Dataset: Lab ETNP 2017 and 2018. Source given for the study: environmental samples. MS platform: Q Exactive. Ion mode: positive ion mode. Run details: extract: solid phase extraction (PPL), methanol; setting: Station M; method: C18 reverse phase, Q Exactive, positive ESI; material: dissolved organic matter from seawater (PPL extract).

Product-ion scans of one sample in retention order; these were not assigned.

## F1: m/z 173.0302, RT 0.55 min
above 20% of base peak | 122.019 150.014
below 20% | 97.008 99.003 132.004

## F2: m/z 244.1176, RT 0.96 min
above 20% of base peak | 180.101 212.128 226.107 244.115
below 20% | 82.065 84.081 93.070 98.060 109.065 111.044 112.075 114.055 114.092 120.081 124.076 128.071 134.060 138.055 138.091 140.070 148.076 152.071 162.092 166.086 167.082 170.081 184.097 186.076 194.081 198.112 198.126 208.097 208.133 212.093 226.143 226.179

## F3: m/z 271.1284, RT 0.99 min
above 20% of base peak | 271.131
below 20% | 83.049 97.040 97.076 98.060 110.060 112.075 124.076 125.060 128.071 135.092 136.076 140.070 147.081 150.092 164.107 165.091 166.087 168.102 190.086 197.130 207.114 208.097 209.092 209.130 211.109 212.092 225.089 225.123 227.139 239.104 253.090 253.119 253.157 254.102 254.139

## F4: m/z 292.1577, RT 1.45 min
above 20% of base peak | 292.155
below 20% | 87.044 88.076 98.060 110.097 111.044 117.055 128.071 130.086 140.072 155.035 159.033 175.168 176.108 181.935 188.107 192.101 192.139 204.103 232.096 232.134 242.102 246.112 247.108 247.146 274.106 274.148 275.105 275.139 280.064

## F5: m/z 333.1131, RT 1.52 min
above 20% of base peak | 333.114
below 20% | 81.000 95.049 95.085 123.080 125.061 128.071 156.960 157.101 159.080 173.094 201.073 206.079 217.062 243.081 267.135 269.120 269.152 273.092 273.146 287.100 301.144 315.099 315.132 315.165 316.154

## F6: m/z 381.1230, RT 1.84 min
above 20% of base peak | 335.121 345.105 363.118 363.157 381.127
below 20% | 124.076 148.076 174.092 188.107 189.091 201.090 213.091 228.104 246.075 271.099 274.108 275.140 289.114 299.098 303.097 317.111 317.147 319.127 321.107 321.143 327.088 335.080 335.160 336.150 345.144 346.096 349.100 349.140 363.076 364.106 364.147

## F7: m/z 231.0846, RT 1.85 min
above 20% of base peak | 231.084
below 20% | 79.104 81.034 83.049 95.049 97.029 97.065 98.060 99.044 105.070 107.050 107.086 108.959 111.044 113.059 125.060 127.038 139.039 139.087 143.086 145.101 153.054 157.051 157.099 160.077 171.080 171.117 173.079 180.988 185.096 185.132 213.127 214.086

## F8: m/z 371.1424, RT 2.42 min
above 20% of base peak | 173.096 187.075 215.070 217.086 243.103 247.097 261.076 261.112 289.108 293.112 307.081 307.119 308.114 317.103 321.108 325.093 325.136 335.116 336.110 339.118 353.138 353.179 354.119 371.145
below 20% | 124.076 161.096 175.076 189.091 215.107 219.102 229.086 233.082 279.088 289.072 321.146 339.158

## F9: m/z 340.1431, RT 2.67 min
above 20% of base peak | 322.130 322.165 340.142
below 20% | 124.076 189.091 216.102 220.096 230.082 234.077 234.112 244.096 248.092 248.128 262.108 262.144 266.139 276.089 276.124 276.160 278.141 280.119 280.156 290.103 294.135 294.172 295.166 304.082 304.119 304.155 305.104 308.115 308.152 322.092 322.203 323.121 323.159

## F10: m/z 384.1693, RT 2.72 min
above 20% of base peak | 169.050 175.075 201.092 215.107 232.097 243.103 246.112 260.093 274.109 278.103 285.113 288.089 288.122 292.119 302.106 303.123 306.099 306.135 320.115 321.098 321.136 324.109 331.118 334.091 334.131 338.124 348.109 349.093 349.130 352.098 352.140 366.120 366.157 366.193 367.104 367.144

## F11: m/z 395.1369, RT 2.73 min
above 20% of base peak | 317.111 331.123 335.123 349.137 363.119 363.157 377.132 377.172 395.142
below 20% | 124.076 159.081 185.096 187.076 199.112 211.111 215.107 225.091 227.107 243.100 257.118 271.100 273.120 285.114 289.115 299.095 303.127 313.109 321.141 333.145 335.163 345.107 345.145 359.118 359.157 378.114 378.162

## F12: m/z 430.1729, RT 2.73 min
above 20% of base peak | 173.096 191.070 215.107 217.086 243.102 259.096 261.113 271.097 275.092 285.113 289.071 289.107 303.087 303.123 317.103 321.097 331.119 335.078 335.109 349.091 349.129 359.113 363.108 367.098 367.142 377.078 377.124 389.125 395.097 395.140 412.157 413.149
below 20% | 227.107 233.081 257.082 257.118
